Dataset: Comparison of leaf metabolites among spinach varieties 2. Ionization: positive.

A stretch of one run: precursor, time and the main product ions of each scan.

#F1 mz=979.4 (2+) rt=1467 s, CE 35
+++ > 33 %: [895.6,1262.2,1678.2,887.1,848.4,1024.9]
++ 8–33 %: [891.8,433.2,1483.8,769.0,883.1,1370.8,769.7,819.6,762.8,771.9,964.8,905.0,339.2,756.7,1173.1]
+ ≤ 8 %: [947.0,929.2]

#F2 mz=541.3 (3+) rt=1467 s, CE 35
+++ > 33 %: [736.8]
++ 8–33 %: [737.5,491.6,509.9]
+ ≤ 8 %: [680.5,498.2,525.8]

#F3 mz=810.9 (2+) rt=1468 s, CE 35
+++ > 33 %: [736.6,680.1]
++ 8–33 %: [788.1,1164.5,722.6,1165.5,665.8,737.6,793.3]
+ ≤ 8 %: [1221.6,680.9,1065.5,666.6,1222.6,727.7,794.1,1066.4,994.5,801.7]

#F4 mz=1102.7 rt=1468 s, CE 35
+++ > 33 %: [665.3,666.4]
++ 8–33 %: [647.3,1084.7,485.3,1083.7,1044.5,486.3,648.3,1043.5,892.4,607.3,891.4]
+ ≤ 8 %: [989.4,339.3,598.2,504.2,608.3,970.4,893.4,971.5,514.4,487.3,632.4,391.3,372.3,1074.6]

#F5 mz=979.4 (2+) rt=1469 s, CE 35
+++ > 33 %: [734.1,864.2,345.3,609.3,389.4,952.4,785.6,811.4]
++ 8–33 %: [907.6,770.4,1882.8,901.1]

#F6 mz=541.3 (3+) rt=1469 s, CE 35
+++ > 33 %: [736.8]
++ 8–33 %: [737.5,491.6,509.9]
+ ≤ 8 %: [526.0,498.4]

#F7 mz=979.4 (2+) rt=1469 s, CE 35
+++ > 33 %: [1080.8]
++ 8–33 %: [377.1,913.9,1169.7,1256.3,500.5,847.8,962.0]
+ ≤ 8 %: [641.1,891.2,810.4,1443.7,818.4,701.2,947.8,1064.5,683.2,1307.4,921.2]

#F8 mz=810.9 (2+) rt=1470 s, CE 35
+++ > 33 %: [736.6,680.1]
++ 8–33 %: [1164.5,788.6,793.3,1165.6,737.5,787.8,1065.5,722.4]
+ ≤ 8 %: [681.0,665.8,666.4,723.2,1222.6,1221.7,994.4,727.6,801.9]

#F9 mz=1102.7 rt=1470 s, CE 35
+++ > 33 %: [665.3,666.3]
++ 8–33 %: [1084.6,647.3,648.3,1083.6,485.3,486.3,892.4,1044.5,1043.5,607.3]
+ ≤ 8 %: [339.2,891.4,971.5,504.3,970.5,608.3,893.5,989.5,746.4,745.3,834.4,632.3,487.3,1073.7,372.4]

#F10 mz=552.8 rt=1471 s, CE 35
+++ > 33 %: [541.8,533.7,519.7,538.2,446.1,425.9,505.0,451.5,468.3]
++ 8–33 %: [524.4,457.5,534.4,531.7,547.0,405.2,494.4,496.8,462.3,529.5,460.6,184.9,245.3,506.7,335.8,396.2,251.2,430.8,408.0]

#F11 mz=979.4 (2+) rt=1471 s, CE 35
+++ > 33 %: [791.4,956.2,873.5,586.8,947.2,964.8,862.3]
++ 8–33 %: [696.5,725.8,636.6,858.5,823.4,487.3,502.3,848.3,961.3,744.5]
+ ≤ 8 %: [524.3]

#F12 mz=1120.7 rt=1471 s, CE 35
+++ > 33 %: [1047.9,1096.2,1007.9,990.1,1093.7,912.9,788.4,932.6,836.6,1103.6]
++ 8–33 %: [523.5,906.5,431.4,604.5,1102.6,669.5,1077.7,369.3,879.7,767.0,1023.8]

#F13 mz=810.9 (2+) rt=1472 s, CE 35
+++ > 33 %: [736.6,680.1]
++ 8–33 %: [1164.6,788.1,666.1,722.6,737.5,1165.6,1065.5,793.1]
+ ≤ 8 %: [1221.6,794.0,680.9,801.8,1066.5,994.5,789.0,727.8,1222.6,308.2]

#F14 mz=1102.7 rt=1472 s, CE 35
+++ > 33 %: [665.3,666.4,647.3]
++ 8–33 %: [1084.7,1083.6,485.4,486.3,1043.4,648.3,1044.5,607.4,892.4]
+ ≤ 8 %: [891.5,339.2,970.4,504.3,988.6,971.5,391.2,1074.4,357.2,598.3,874.3,746.4,487.4,536.3,372.4]

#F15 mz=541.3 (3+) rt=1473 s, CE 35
+++ > 33 %: [736.8]
++ 8–33 %: [737.5,509.9,491.6]
+ ≤ 8 %: [525.9,680.3,498.0]

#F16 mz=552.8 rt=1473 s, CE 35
+++ > 33 %: [426.2,439.2,542.4,541.7,377.2,495.8,533.7,481.2,494.6]
++ 8–33 %: [473.9,498.6,464.1,538.5,457.4,534.7,529.5,364.2,324.3,325.3,456.8,504.3,519.5,460.9,421.1,413.3,391.9,546.6,333.0]

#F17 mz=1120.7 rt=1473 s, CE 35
+++ > 33 %: [686.4,850.8,973.0,1088.1,1094.0,1062.5,1052.5,836.5,981.1,931.4,1059.7]
++ 8–33 %: [531.3,678.5,1084.6,882.3,948.4,1010.7,990.4,964.4]

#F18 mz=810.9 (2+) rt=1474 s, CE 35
+++ > 33 %: [736.6,680.1]
++ 8–33 %: [1164.5,722.7,737.5,793.3,1221.6,666.1,1165.7,1065.5,787.9]
+ ≤ 8 %: [788.6,680.9,1222.5,801.8,728.0,994.5,1066.5,439.4]

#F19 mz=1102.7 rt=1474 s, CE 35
+++ > 33 %: [665.3,666.3]
++ 8–33 %: [1084.7,647.3,1083.9,648.3,485.3,486.3,1044.6,892.4,1043.5,971.5]
+ ≤ 8 %: [339.2,608.3,893.4,607.4,504.2,989.5,514.4,891.5,1073.8,487.3,536.2,970.6,372.2,357.3,746.3,632.3]

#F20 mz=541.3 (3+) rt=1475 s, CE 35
+++ > 33 %: [736.9]
++ 8–33 %: [491.6,509.9]
+ ≤ 8 %: [526.1,498.0,680.3]

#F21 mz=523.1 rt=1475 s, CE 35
+++ > 33 %: [347.2]

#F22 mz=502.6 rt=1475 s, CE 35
+++ > 33 %: [484.0,485.1,430.4,467.9,380.3,466.7,415.2,421.3]
++ 8–33 %: [392.1,376.4,475.4,438.8,255.3,326.4,340.3,487.3,413.6,383.3,442.7,187.1,436.7,469.8,419.1]

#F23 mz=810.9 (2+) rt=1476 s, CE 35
+++ > 33 %: [736.6]
++ 8–33 %: [679.9,680.5,1164.6,788.2,666.1,722.6,1165.6,1221.5]
+ ≤ 8 %: [1065.6,737.4,793.7,793.0,994.4,727.7,1066.7,801.6,1222.6]

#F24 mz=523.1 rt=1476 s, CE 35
+++ > 33 %: [347.1]

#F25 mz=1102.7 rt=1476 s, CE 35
+++ > 33 %: [665.4,666.3,1084.7,648.3]
++ 8–33 %: [486.3,647.4,485.4,1044.5,892.7,607.3,1083.7,608.4,1043.5]
+ ≤ 8 %: [971.5,891.7,487.4,339.2,536.4,505.3,834.4,746.4,632.3,514.4,970.7,357.3,989.6,988.8,835.5]

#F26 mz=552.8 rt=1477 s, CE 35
+++ > 33 %: [496.4,451.3,542.1,457.1,377.3,538.5,504.8,541.5,426.4,533.7,468.0,529.7,492.7,486.8,533.0,534.7,543.8,460.5,518.9,325.4,498.9,520.3,507.8,481.3]
++ 8–33 %: [489.3,535.3,421.2,495.8]

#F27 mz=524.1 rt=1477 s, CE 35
+++ > 33 %: [348.2,347.2]

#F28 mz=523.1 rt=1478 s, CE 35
+++ > 33 %: [347.1]

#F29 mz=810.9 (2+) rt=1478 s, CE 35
+++ > 33 %: [736.4,737.0,679.9,680.5]
++ 8–33 %: [1164.5,788.1,722.7,666.1,1165.6,793.3,1221.5,1065.5]
+ ≤ 8 %: [801.7,1222.6,994.5,1066.6,727.5,308.2,728.1]

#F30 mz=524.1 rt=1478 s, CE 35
+++ > 33 %: [348.2,347.1]

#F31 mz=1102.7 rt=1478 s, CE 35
+++ > 33 %: [666.4,665.3,1084.6,648.4]
++ 8–33 %: [647.3,1044.5,486.3,485.3,892.3,1043.6]
+ ≤ 8 %: [608.3,607.2,891.3,834.5,515.4,746.4,1083.6,487.2,536.4,514.3,893.3,745.3,339.2,860.6,971.3,638.4,859.8,598.4]

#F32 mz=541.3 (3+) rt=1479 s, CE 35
+++ > 33 %: [736.7]
++ 8–33 %: [526.0,737.4,498.0,491.9,405.0,493.3]
+ ≤ 8 %: [509.9,1048.9,699.8,936.5,1137.1,697.3]

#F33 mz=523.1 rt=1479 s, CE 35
+++ > 33 %: [347.1]

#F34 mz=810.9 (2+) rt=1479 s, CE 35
+++ > 33 %: [736.6,680.1]
++ 8–33 %: [1164.5,788.2,666.1,1165.5,722.5]
+ ≤ 8 %: [1221.6,793.3,737.5,1065.5,680.9,727.6,801.7,994.5,1066.5,794.2,1222.6]

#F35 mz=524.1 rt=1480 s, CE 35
+++ > 33 %: [348.2,347.2]

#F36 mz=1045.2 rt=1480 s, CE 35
+++ > 33 %: [1027.3,345.2]
++ 8–33 %: [607.8,869.6,784.5]

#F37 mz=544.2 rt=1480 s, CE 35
+++ > 33 %: [296.1,512.1,278.1]
+ ≤ 8 %: [264.0,192.3]

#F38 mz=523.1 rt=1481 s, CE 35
+++ > 33 %: [347.1]

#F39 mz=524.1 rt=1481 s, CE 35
+++ > 33 %: [348.2,347.2]

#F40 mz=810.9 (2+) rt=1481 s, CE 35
+++ > 33 %: [736.3,680.1,737.0,788.1]
++ 8–33 %: [1164.6,722.7,666.0,793.4,1165.5,1221.6,1065.5]
+ ≤ 8 %: [994.4,1066.5,1222.5,308.1,788.9,727.8,680.9,995.5,538.3,421.3,794.4,1166.7,666.8,801.7,626.4]

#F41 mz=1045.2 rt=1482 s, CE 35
+++ > 33 %: [983.0,1001.4]

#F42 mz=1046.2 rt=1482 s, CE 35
+++ > 33 %: [601.4,1003.1,923.9,812.5,1017.6]

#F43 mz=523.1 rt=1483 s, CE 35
+++ > 33 %: [347.1]

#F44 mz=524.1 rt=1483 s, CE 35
+++ > 33 %: [348.2,347.2]

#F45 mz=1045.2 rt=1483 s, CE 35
+++ > 33 %: [1011.0]
++ 8–33 %: [691.2]

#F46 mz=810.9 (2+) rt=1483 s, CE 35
+++ > 33 %: [736.4,680.1,737.0]
++ 8–33 %: [788.2,1164.6,666.1,722.4,1165.5,1221.7,793.2,1065.5,723.2]
+ ≤ 8 %: [994.5,1222.7,681.0,1066.6,727.8,308.3,801.7,1166.5]

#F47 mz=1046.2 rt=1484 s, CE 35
+++ > 33 %: [747.2,818.9]
++ 8–33 %: [1027.1]

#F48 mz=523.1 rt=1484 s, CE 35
+++ > 33 %: [347.2]

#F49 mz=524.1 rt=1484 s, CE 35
+++ > 33 %: [348.1,347.1]

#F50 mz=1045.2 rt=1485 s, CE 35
+++ > 33 %: [1000.8,1013.2]

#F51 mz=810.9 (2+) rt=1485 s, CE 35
+++ > 33 %: [736.4,737.1,680.1]
++ 8–33 %: [788.1,1164.6,666.1,722.6,793.3,1065.6,1165.6,1221.6,680.9,727.7,1222.6]
+ ≤ 8 %: [1066.6,994.5,723.5,789.0,995.5,439.1,308.3,626.3,667.1,1166.7,538.3,801.6,794.2,555.4]
